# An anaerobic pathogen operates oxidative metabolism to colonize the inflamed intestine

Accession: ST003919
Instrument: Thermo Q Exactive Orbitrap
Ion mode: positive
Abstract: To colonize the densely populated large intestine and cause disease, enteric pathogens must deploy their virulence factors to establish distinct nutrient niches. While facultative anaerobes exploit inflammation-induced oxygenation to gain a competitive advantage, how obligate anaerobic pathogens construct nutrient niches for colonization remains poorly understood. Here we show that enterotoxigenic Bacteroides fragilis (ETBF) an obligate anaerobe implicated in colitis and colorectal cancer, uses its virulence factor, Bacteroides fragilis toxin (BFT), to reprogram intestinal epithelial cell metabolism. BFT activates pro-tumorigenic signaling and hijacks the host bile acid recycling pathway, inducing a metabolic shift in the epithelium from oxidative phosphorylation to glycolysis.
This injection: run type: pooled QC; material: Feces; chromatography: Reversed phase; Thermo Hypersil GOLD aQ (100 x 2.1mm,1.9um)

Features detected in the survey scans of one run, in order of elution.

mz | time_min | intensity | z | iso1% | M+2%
74.0964 | 18.96 | 4.4e6 | - | - | -
74.0964 | 18.97 | 4.5e6 | - | - | -
118.0862 | 18.97 | 1.8e6 | - | - | -
162.0761 | 18.97 | 7.9e5 | - | - | -
84.0812 | 18.98 | 5.6e6 | 1 | 6 | -
83.0609 | 18.99 | 1.9e6 | - | - | -
80.0498 | 18.99 | 1.5e6 | - | - | -
84.0812 | 19.01 | 5.8e6 | - | - | -
74.0964 | 19.01 | 4.6e6 | - | - | -
118.0862 | 19.02 | 1.7e6 | - | - | -
84.0812 | 19.02 | 5.7e6 | - | - | -
118.0861 | 19.02 | 1.8e6 | - | - | -
84.0812 | 19.03 | 6.1e6 | - | - | -
74.0964 | 19.03 | 4.6e6 | - | - | -
84.0812 | 19.05 | 5.9e6 | 1 | 6 | -
74.0964 | 19.05 | 4.6e6 | - | - | -
259.2057 | 19.05 | 8.6e5 | 1 | 18 | -
90.5262 | 19.06 | 8.1e5 | - | - | -
84.0812 | 19.07 | 5.8e6 | 1 | 6 | -
111.0201 | 19.07 | 1.4e6 | - | - | -
83.0609 | 19.07 | 2.1e6 | - | - | -
84.0812 | 19.08 | 5.8e6 | 1 | 6 | -
84.0812 | 19.10 | 5.6e6 | - | - | -
111.0201 | 19.10 | 1.3e6 | - | - | -
92.0372 | 19.11 | 1.1e6 | - | - | -
84.0812 | 19.12 | 5.4e6 | - | - | -
74.0964 | 19.12 | 4.7e6 | - | - | -
74.0964 | 19.13 | 4.8e6 | - | - | -
80.0497 | 19.13 | 1.5e6 | - | - | -
74.0964 | 19.14 | 4.8e6 | - | - | -
84.0812 | 19.15 | 4.8e6 | - | - | -
118.0860 | 19.15 | 2.1e6 | - | - | -
74.0964 | 19.16 | 4.6e6 | - | - | -
162.0761 | 19.16 | 8.1e5 | - | - | -
118.0860 | 19.17 | 4.2e6 | - | - | -
84.0801 | 19.17 | 2.1e6 | 1 | 3 | -
74.0969 | 19.17 | 1.5e6 | - | - | -
84.0819 | 19.17 | 1.4e6 | 1 | 5 | -
184.9857 | 19.17 | 8.9e5 | - | - | -
111.0201 | 19.19 | 1.3e6 | - | - | -
80.0498 | 19.20 | 1.4e6 | - | - | -
74.0964 | 19.20 | 5.1e6 | - | - | -
83.0609 | 19.20 | 2.0e6 | - | - | -
74.0964 | 19.21 | 4.9e6 | - | - | -
74.0964 | 19.22 | 4.8e6 | - | - | -
118.0862 | 19.23 | 2.0e6 | - | - | -
428.1986 | 19.23 | 1.4e6 | 1 | 24 | 3
74.0964 | 19.24 | 4.9e6 | - | - | -
84.0813 | 19.26 | 5.6e6 | - | - | -
80.0498 | 19.27 | 1.5e6 | - | - | -
74.0964 | 19.27 | 4.8e6 | - | - | -
84.0812 | 19.28 | 5.5e6 | 1 | 6 | -
74.0964 | 19.29 | 5.2e6 | 1 | 5 | -
84.0812 | 19.29 | 5.6e6 | 1 | 6 | -
83.0609 | 19.29 | 2.0e6 | - | - | -
482.3242 | 19.29 | 1.0e6 | 1 | 24 | 4
111.0202 | 19.30 | 1.4e6 | - | - | -
74.0964 | 19.30 | 5.1e6 | 1 | 5 | -
84.0812 | 19.31 | 5.6e6 | - | - | -
80.0498 | 19.34 | 1.5e6 | - | - | -
83.0609 | 19.34 | 1.9e6 | - | - | -
84.0812 | 19.35 | 6.0e6 | - | - | -
118.0862 | 19.35 | 1.8e6 | - | - | -
80.0498 | 19.35 | 1.5e6 | - | - | -
74.0964 | 19.37 | 5.0e6 | - | - | -
111.0201 | 19.37 | 1.4e6 | - | - | -
90.5262 | 19.37 | 8.1e5 | - | - | -
74.0964 | 19.38 | 4.7e6 | - | - | -
118.0862 | 19.39 | 1.8e6 | - | - | -
80.0498 | 19.39 | 1.4e6 | - | - | -
111.0202 | 19.40 | 1.4e6 | - | - | -
92.0372 | 19.40 | 1.1e6 | - | - | -
83.0609 | 19.41 | 1.8e6 | - | - | -
84.0812 | 19.42 | 6.0e6 | 1 | 6 | -
80.0498 | 19.42 | 1.5e6 | - | - | -
111.0202 | 19.42 | 1.5e6 | - | - | -
74.0964 | 19.43 | 4.8e6 | - | - | -
118.0862 | 19.43 | 1.9e6 | - | - | -
83.0609 | 19.43 | 1.9e6 | - | - | -
84.0812 | 19.45 | 5.7e6 | - | - | -
74.0964 | 19.45 | 4.7e6 | - | - | -
228.2323 | 19.45 | 2.5e6 | 1 | 14 | 1
83.0609 | 19.46 | 1.7e6 | - | - | -
84.0812 | 19.48 | 5.4e6 | 1 | 6 | -
74.0964 | 19.48 | 4.5e6 | - | - | -
118.0862 | 19.49 | 2.0e6 | - | - | -
84.0812 | 19.49 | 5.2e6 | - | - | -
83.0609 | 19.50 | 1.6e6 | - | - | -
74.0964 | 19.52 | 4.2e6 | - | - | -
118.0862 | 19.52 | 2.0e6 | - | - | -
74.0964 | 19.53 | 4.4e6 | - | - | -
118.0862 | 19.53 | 1.9e6 | - | - | -
367.1329 | 19.53 | 8.5e5 | - | - | -
111.0202 | 19.55 | 1.3e6 | - | - | -
84.0813 | 19.56 | 5.3e6 | - | - | -
74.0964 | 19.57 | 3.9e6 | - | - | -
84.0812 | 19.60 | 5.6e6 | - | - | -
118.0861 | 19.60 | 1.8e6 | - | - | -
111.0201 | 19.60 | 1.4e6 | - | - | -
90.5262 | 19.60 | 8.2e5 | - | - | -
83.0609 | 19.61 | 1.7e6 | - | - | -
118.0862 | 19.61 | 1.9e6 | - | - | -
83.0609 | 19.63 | 2.0e6 | - | - | -
84.0812 | 19.63 | 5.8e6 | 1 | 6 | -
118.0862 | 19.64 | 1.9e6 | - | - | -
84.0812 | 19.65 | 5.7e6 | - | - | -
162.0762 | 19.65 | 7.7e5 | - | - | -
74.0964 | 19.66 | 3.8e6 | - | - | -
83.0609 | 19.67 | 1.7e6 | - | - | -
84.0812 | 19.68 | 5.8e6 | 1 | 6 | -
74.0964 | 19.68 | 3.9e6 | - | - | -
83.0609 | 19.68 | 2.0e6 | - | - | -
118.0862 | 19.71 | 1.9e6 | - | - | -
111.0202 | 19.71 | 1.4e6 | - | - | -
84.0813 | 19.72 | 5.8e6 | - | - | -
74.0964 | 19.73 | 3.6e6 | - | - | -
92.0372 | 19.73 | 1.1e6 | - | - | -
83.0609 | 19.74 | 1.9e6 | - | - | -
80.0498 | 19.74 | 1.5e6 | - | - | -
74.0964 | 19.74 | 3.6e6 | - | - | -
90.5262 | 19.75 | 8.2e5 | - | - | -
74.0964 | 19.77 | 3.5e6 | - | - | -
118.0862 | 19.77 | 1.9e6 | - | - | -
84.0812 | 19.78 | 5.0e6 | 1 | 7 | -
74.0964 | 19.79 | 3.6e6 | 1 | 5 | -
83.0609 | 19.79 | 1.8e6 | 1 | 1 | -
80.0498 | 19.80 | 1.5e6 | - | - | -
84.0812 | 19.80 | 5.2e6 | 1 | 7 | -
118.0862 | 19.80 | 1.9e6 | - | - | -
84.0812 | 19.81 | 5.6e6 | - | - | -
74.0964 | 19.82 | 3.5e6 | - | - | -
118.0862 | 19.82 | 1.9e6 | - | - | -
83.0609 | 19.82 | 1.8e6 | - | - | -
162.0762 | 19.83 | 7.9e5 | - | - | -
84.0812 | 19.83 | 5.6e6 | - | - | -
80.0498 | 19.83 | 1.5e6 | - | - | -
74.0964 | 19.85 | 3.3e6 | 1 | 5 | -
83.0609 | 19.85 | 1.8e6 | - | - | -
118.0862 | 19.86 | 1.9e6 | - | - | -
84.0812 | 19.87 | 5.3e6 | - | - | -
84.0812 | 19.90 | 5.5e6 | - | - | -
111.0201 | 19.90 | 1.4e6 | - | - | -
83.0610 | 19.91 | 1.7e6 | - | - | -
84.0812 | 19.91 | 5.8e6 | - | - | -
74.0964 | 19.91 | 3.4e6 | - | - | -
84.0813 | 19.92 | 6.2e6 | - | - | -
83.0609 | 19.92 | 2.2e6 | - | - | -
111.0202 | 19.92 | 1.6e6 | - | - | -
90.5262 | 19.92 | 8.4e5 | - | - | -
84.0812 | 19.95 | 5.8e6 | - | - | -
118.0862 | 19.95 | 1.9e6 | - | - | -
162.0762 | 19.95 | 8.0e5 | - | - | -
84.0812 | 19.96 | 5.7e6 | - | - | -
92.0372 | 19.97 | 1.1e6 | - | - | -
90.5262 | 19.97 | 7.9e5 | - | - | -
84.0812 | 19.98 | 5.4e6 | - | - | -
74.0964 | 19.98 | 3.1e6 | - | - | -
118.0862 | 19.98 | 1.8e6 | - | - | -
80.0498 | 19.98 | 1.6e6 | - | - | -
84.0812 | 19.99 | 6.0e6 | 1 | 5 | -
83.0609 | 19.99 | 1.6e6 | - | - | -
87.0809 | 19.99 | 8.0e5 | - | - | -
74.0964 | 20.00 | 2.9e6 | - | - | -
84.0813 | 20.01 | 5.8e6 | - | - | -
80.0498 | 20.01 | 1.3e6 | - | - | -
74.0964 | 20.01 | 3.1e6 | - | - | -
90.5262 | 20.02 | 8.0e5 | - | - | -
84.0812 | 20.03 | 6.0e6 | - | - | -
74.0964 | 20.03 | 3.1e6 | - | - | -
83.0609 | 20.06 | 2.0e6 | - | - | -
111.0201 | 20.06 | 1.7e6 | - | - | -
80.0498 | 20.06 | 1.5e6 | - | - | -
84.0812 | 20.06 | 6.3e6 | 1 | 7 | -
92.0372 | 20.08 | 1.1e6 | - | - | -
90.5262 | 20.08 | 8.9e5 | - | - | -
87.0809 | 20.08 | 8.0e5 | - | - | -
74.0964 | 20.10 | 3.0e6 | - | - | -
84.0812 | 20.11 | 5.7e6 | - | - | -
118.0862 | 20.11 | 1.8e6 | - | - | -
83.0609 | 20.12 | 1.3e6 | - | - | -
84.0813 | 20.13 | 5.1e6 | - | - | -
74.0964 | 20.13 | 3.1e6 | - | - | -
83.0609 | 20.13 | 1.8e6 | - | - | -
80.0498 | 20.13 | 1.5e6 | - | - | -
80.0498 | 20.14 | 1.4e6 | - | - | -
74.0964 | 20.15 | 2.8e6 | - | - | -
83.0609 | 20.16 | 1.6e6 | - | - | -
84.0812 | 20.17 | 5.1e6 | 1 | 6 | -
74.0964 | 20.17 | 3.0e6 | - | - | -
118.0862 | 20.17 | 2.0e6 | - | - | -
162.0762 | 20.18 | 8.3e5 | - | - | -
84.0812 | 20.20 | 5.1e6 | - | - | -
74.0964 | 20.20 | 2.9e6 | - | - | -
118.0862 | 20.21 | 1.9e6 | - | - | -
83.0609 | 20.21 | 1.6e6 | - | - | -
74.0964 | 20.22 | 2.9e6 | - | - | -
111.0202 | 20.22 | 1.4e6 | - | - | -
111.0202 | 20.24 | 1.4e6 | - | - | -
118.0862 | 20.25 | 1.9e6 | - | - | -
83.0609 | 20.25 | 1.7e6 | - | - | -
